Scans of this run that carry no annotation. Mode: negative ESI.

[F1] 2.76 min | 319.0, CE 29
strong (>30%): 137.8 181.8 183.9
medium (5-30%): 182.9 257.1 275.0 301.0

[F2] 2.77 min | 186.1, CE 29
strong (>30%): 123.9 124.8 141.0 147.0 147.9 166.0 166.9 168.0
medium (5-30%): 88.9 90.0 90.8 91.9 92.9 93.8 115.9 116.9 121.7 123.0 136.0 139.7 141.9 145.8 149.1 154.4 155.0 168.9 184.4 186.1
weak (<5%): 102.9 110.8 111.8 125.8 135.0 155.9 165.0 169.9

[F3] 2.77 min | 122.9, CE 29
strong (>30%): 122.9
weak (<5%): 58.9 59.8 77.9 93.8 103.8 104.9

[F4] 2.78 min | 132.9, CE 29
strong (>30%): 132.9
medium (5-30%): 114.7
weak (<5%): 87.9 88.8

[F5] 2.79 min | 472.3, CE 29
strong (>30%): 454.3
medium (5-30%): 326.2
weak (<5%): 228.2

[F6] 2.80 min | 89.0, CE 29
strong (>30%): 88.8
weak (<5%): 70.9 74.9

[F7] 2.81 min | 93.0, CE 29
strong (>30%): 92.8
weak (<5%): 74.0

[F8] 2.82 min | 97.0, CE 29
strong (>30%): 96.8
weak (<5%): 52.6

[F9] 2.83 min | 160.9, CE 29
strong (>30%): 88.7 112.7 116.7 130.8 132.9 160.7
medium (5-30%): 58.8 70.7 72.8 82.8 84.7 96.7 98.8 100.8 114.9 128.8 130.1 132.1 142.8
weak (<5%): 86.7 102.9 117.7 124.8

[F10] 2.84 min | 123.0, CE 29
strong (>30%): 122.8
weak (<5%): 58.9 59.9 62.0 77.8 88.0 91.0 94.0 94.8 96.1 101.9 103.9 104.9

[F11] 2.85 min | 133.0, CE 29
strong (>30%): 132.9
medium (5-30%): 114.9
weak (<5%): 88.9 100.9 114.0

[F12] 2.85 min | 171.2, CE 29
strong (>30%): 170.9
medium (5-30%): 127.0 152.9 154.0
weak (<5%): 111.0 124.9 126.0 128.0 141.0 152.1 156.9

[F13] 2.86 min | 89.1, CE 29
strong (>30%): 88.9
medium (5-30%): 87.9

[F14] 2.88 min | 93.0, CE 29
strong (>30%): 92.8
weak (<5%): 62.0 73.0 74.0

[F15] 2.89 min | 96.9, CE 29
strong (>30%): 96.8
weak (<5%): 52.7

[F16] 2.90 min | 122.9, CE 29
strong (>30%): 122.8
weak (<5%): 58.8 59.7 77.7 95.0 103.6 104.9

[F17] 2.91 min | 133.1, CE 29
strong (>30%): 132.9
medium (5-30%): 114.9
weak (<5%): 89.0 113.9

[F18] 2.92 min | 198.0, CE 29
strong (>30%): 180.8
weak (<5%): 197.9

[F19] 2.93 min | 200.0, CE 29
strong (>30%): 182.8
medium (5-30%): 181.9

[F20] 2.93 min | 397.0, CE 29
strong (>30%): 198.0

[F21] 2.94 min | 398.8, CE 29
strong (>30%): 197.9 199.0
medium (5-30%): 199.9

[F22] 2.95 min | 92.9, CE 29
strong (>30%): 92.7
weak (<5%): 73.9

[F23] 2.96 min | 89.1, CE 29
strong (>30%): 88.8
medium (5-30%): 87.8

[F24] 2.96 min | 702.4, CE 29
strong (>30%): 487.2 519.2 626.4 670.3 671.4 684.4
medium (5-30%): 488.3 520.3 608.4 627.4 640.4 658.3 685.5
weak (<5%): 517.3 582.3

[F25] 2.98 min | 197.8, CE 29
strong (>30%): 180.9
medium (5-30%): 182.0

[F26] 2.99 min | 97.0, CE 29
strong (>30%): 96.7
weak (<5%): 52.7

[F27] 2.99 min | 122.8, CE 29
strong (>30%): 122.9
medium (5-30%): 77.9 103.8 104.9
weak (<5%): 59.8 92.9 97.0 101.9

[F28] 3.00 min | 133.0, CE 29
strong (>30%): 132.8
medium (5-30%): 114.9
weak (<5%): 60.9 88.7 114.3

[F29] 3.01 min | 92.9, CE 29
strong (>30%): 92.8
weak (<5%): 73.9

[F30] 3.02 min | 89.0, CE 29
strong (>30%): 88.7
medium (5-30%): 87.9

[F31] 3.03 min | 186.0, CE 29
strong (>30%): 124.0 124.9 140.9 147.0 148.1 166.1 167.0 168.0
medium (5-30%): 88.7 89.9 90.7 91.9 92.7 110.9 111.7 114.9 115.9 116.9 121.7 122.9 134.0 135.0 139.9 142.0 146.0 149.0 153.9 155.0 164.9 169.0 186.3
weak (<5%): 102.9 113.0 136.0 155.9 156.8

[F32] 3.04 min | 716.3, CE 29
strong (>30%): 684.3
medium (5-30%): 685.3

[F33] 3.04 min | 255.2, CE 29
strong (>30%): 212.0 240.1 255.1
medium (5-30%): 241.1
weak (<5%): 211.0 213.0 237.1

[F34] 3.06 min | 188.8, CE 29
strong (>30%): 144.8

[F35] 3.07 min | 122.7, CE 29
strong (>30%): 122.9
medium (5-30%): 103.9
weak (<5%): 58.8 59.7 72.9 78.0 93.9 94.7 104.8 108.9

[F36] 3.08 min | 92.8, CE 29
strong (>30%): 92.7
medium (5-30%): 91.8

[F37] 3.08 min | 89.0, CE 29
strong (>30%): 88.7
weak (<5%): 71.0 75.9

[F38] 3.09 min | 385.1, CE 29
strong (>30%): 153.0 160.8 205.1 222.9
weak (<5%): 159.0 178.7

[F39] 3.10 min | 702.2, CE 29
strong (>30%): 626.4 670.3 684.3
medium (5-30%): 487.3 519.3 671.4
weak (<5%): 517.4 582.4 608.4 627.5 658.4

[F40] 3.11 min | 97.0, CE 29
strong (>30%): 96.7
weak (<5%): 52.7

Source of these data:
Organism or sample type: Nicotiana tabacum
This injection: method: LC-MS negative ion mode, Thermo LTQ; material: leaf; strain: White Burley
Project: M-CMV infected Nicotiana tabacum
